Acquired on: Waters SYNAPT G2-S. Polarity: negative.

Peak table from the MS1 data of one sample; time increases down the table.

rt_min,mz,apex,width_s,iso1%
0.14,409.788,5.4e2,12,-
0.14,304.958,4.7e2,5,-
0.18,655.679,3.9e2,11,-
0.21,334.863,5.5e2,16,-
0.21,552.722,4.9e2,15,-
0.21,475.778,4.8e2,13,-
0.21,307.855,4.0e2,15,-
0.21,398.834,3.5e2,19,-
0.25,188.948,7.3e2,10,-
0.25,236.017,5.3e2,10,-
0.25,154.974,3.9e2,10,-
0.25,558.061,3.8e2,8,-
0.25,430.805,3.6e2,12,-
0.25,458.767,3.4e2,8,-
0.25,292.868,3.4e2,12,-
0.25,108.989,3.2e2,12,-
0.29,618.762,5.8e2,15,-
0.29,307.867,5.4e2,9,-
0.29,336.880,3.5e2,10,-
0.29,376.850,3.4e2,14,-
0.31,534.801,4.1e2,9,-
0.31,290.888,3.3e2,11,-
0.32,276.896,5.8e2,16,-
0.32,544.766,3.5e2,9,-
0.32,644.720,3.5e2,16,-
0.33,554.721,8.2e2,7,-
0.33,268.923,3.4e2,8,-
0.33,510.740,3.4e2,17,-
0.33,326.903,9.0e2,9,-
0.33,306.866,5.3e2,7,-
0.33,164.929,3.8e2,13,-
0.37,578.725,3.7e2,6,-
0.39,224.913,5.1e2,5,-
0.39,410.822,3.7e2,5,-
0.39,432.790,3.4e2,7,-
0.40,410.789,4.4e2,6,-
0.40,145.942,4.2e2,23,-
0.40,480.775,3.9e2,17,-
0.41,412.784,3.3e2,9,-
0.42,464.822,3.3e2,8,-
0.43,242.944,3.3e2,14,-
0.43,330.879,3.3e2,5,-
0.43,394.889,5.2e2,8,-
0.43,576.737,3.7e2,9,-
0.43,179.981,3.3e2,22,-
0.43,430.799,3.3e2,3,-
0.44,196.893,4.6e2,10,-
0.47,158.977,3.5e2,5,-
0.47,558.062,3.3e2,3,-
0.48,154.974,3.4e2,8,-
0.50,350.108,5.4e2,2,-
0.50,292.891,3.5e2,5,-
0.50,371.849,3.4e2,1,-
0.50,250.908,4.3e2,4,-
0.50,158.977,3.6e2,5,-
0.50,426.019,3.4e2,2,-
0.51,260.931,4.5e2,3,-
0.52,195.906,3.2e2,3,-
0.53,476.808,3.3e2,4,-
0.53,264.871,4.2e2,1,-
0.54,311.053,4.3e2,3,-
0.54,318.890,3.4e2,2,-
0.54,258.951,3.3e2,3,-
0.54,310.862,3.7e2,2,-
0.55,321.887,3.9e2,1,-
0.55,212.948,3.3e2,2,-
0.55,132.868,8.7e2,4,-
0.55,304.912,4.5e2,3,-
0.57,346.055,3.4e2,6,-
0.57,180.900,3.2e2,1,-
0.57,164.929,4.0e2,3,-
0.57,310.865,3.5e2,4,-
0.58,341.833,3.2e2,3,-
0.59,196.920,3.6e2,11,-
0.60,226.910,3.7e2,6,-
0.61,633.123,4.2e2,5,-
0.62,112.985,3.7e2,2,-
0.63,157.872,5.8e2,1,-
0.63,155.874,4.1e2,3,-
0.64,340.834,7.1e2,1,-
0.65,136.863,5.8e2,3,-
0.65,346.056,5.3e2,3,-
0.66,380.999,5.1e2,3,-
0.69,640.046,7.2e2,3,-
0.69,96.961,4.8e2,5,-
0.69,612.139,4.4e2,5,-
0.73,170.997,6.2e2,2,-
0.73,330.572,3.6e2,3,-
0.73,148.991,3.3e2,2,-
0.73,125.900,4.8e2,1,-
0.73,270.976,8.8e2,2,-
0.73,666.060,7.4e2,1,27
0.73,123.902,5.6e2,2,-
0.73,128.036,5.4e2,2,-
0.73,135.945,3.4e2,2,-
0.73,682.277,3.1e2,2,-
0.74,547.956,7.8e2,2,-
0.74,781.248,6.4e2,2,-
0.74,128.035,5.5e2,2,-
0.75,291.881,6.1e2,1,-
0.75,288.881,4.2e2,2,-
0.75,290.880,3.6e2,1,-
0.75,292.880,3.2e2,2,-
0.75,294.881,6.1e2,2,-
0.75,235.045,5.6e2,2,-
0.75,390.122,5.1e2,2,-
0.75,514.283,6.8e2,2,27
0.75,175.043,6.8e2,3,-
0.75,154.948,5.8e2,3,-
0.75,162.893,4.6e2,2,-
0.76,172.958,4.7e2,4,-
0.76,292.891,3.9e2,2,-
0.76,323.091,3.2e2,2,-
0.76,245.048,3.5e2,2,-
0.77,184.992,4.6e2,4,-
0.78,231.034,3.4e2,8,-
0.78,429.059,6.7e2,2,-
0.78,195.050,5.3e2,11,-
0.78,383.113,3.6e2,4,-
0.79,155.874,3.4e2,3,-
0.80,146.938,7.3e2,3,-
0.80,150.915,6.7e2,4,-
0.80,166.911,6.4e2,3,-
0.80,114.936,6.1e2,8,-
0.80,148.907,5.3e2,7,-
0.82,267.073,7.1e2,8,-
0.82,139.040,5.6e2,4,-
0.82,275.059,4.6e2,7,-
0.82,189.059,4.2e2,5,-
0.85,231.123,8.8e2,6,-
0.85,229.107,6.9e2,8,-
0.85,93.001,6.5e2,5,-
0.85,199.042,6.2e2,8,-
0.85,1071.162,5.7e2,7,-
0.85,211.043,5.1e2,7,-
0.85,201.023,4.7e2,8,-
0.85,257.047,4.1e2,7,-
0.85,227.986,3.4e2,9,-
0.87,162.894,9.3e2,8,-
0.87,273.061,7.4e2,9,-
0.87,159.894,6.7e2,4,-
0.87,157.086,6.4e2,6,-
0.87,599.319,6.1e2,5,-
0.87,160.893,5.8e2,6,-
0.90,234.872,8.1e2,4,-
0.90,237.871,8.5e2,5,-
0.90,505.987,7.7e2,9,-
0.90,242.872,5.6e2,4,-
0.90,236.870,5.0e2,3,-
0.90,239.871,4.4e2,4,-
0.90,152.969,4.0e2,7,-
0.91,172.958,5.4e2,5,-
0.92,154.947,6.0e2,7,-
0.92,199.096,4.7e2,3,-
0.92,448.004,3.8e2,5,-
0.92,121.030,8.8e2,7,-
0.93,156.895,5.8e2,8,-
0.93,536.089,4.1e2,1,-
0.96,112.986,5.0e2,4,-
0.96,168.999,8.0e2,2,-
0.97,150.989,6.5e2,2,-
0.97,619.285,5.6e2,2,-
0.98,114.936,5.1e2,4,-
0.98,145.087,3.4e2,2,-
0.98,116.935,3.5e2,5,-
0.99,148.906,7.1e2,5,-
0.99,242.943,5.1e2,5,-
0.99,114.989,4.7e2,4,-
0.99,118.966,4.3e2,4,-
1.01,102.971,7.9e2,4,-
1.01,150.982,6.2e2,3,-
1.01,306.937,5.8e2,4,-
1.01,154.960,5.5e2,8,-
1.01,389.030,5.5e2,3,-
1.01,388.873,5.2e2,4,-
1.01,145.942,5.2e2,4,-
1.01,90.998,4.8e2,4,-
1.01,324.862,4.7e2,5,-
1.01,408.043,4.1e2,5,-
1.01,318.929,4.0e2,4,-
1.01,335.862,3.4e2,4,-
1.01,160.975,3.4e2,6,-
1.01,350.829,3.2e2,4,-
1.04,330.066,6.1e2,6,-
1.04,359.058,3.9e2,3,-
1.04,479.149,3.2e2,7,-
1.05,282.988,3.7e2,8,-
1.05,361.035,3.4e2,4,-
1.06,203.930,3.9e2,7,-
1.07,405.044,4.1e2,2,-
1.07,255.770,3.8e2,7,-
1.07,381.042,3.7e2,4,-
1.08,180.923,4.0e2,5,-
1.09,326.902,4.2e2,2,-
1.12,159.869,6.3e2,4,-
1.15,306.937,3.3e2,4,-
1.17,508.146,5.4e2,2,-
1.17,148.900,4.1e2,3,-
1.17,481.148,3.4e2,3,-
1.17,392.849,3.2e2,5,-
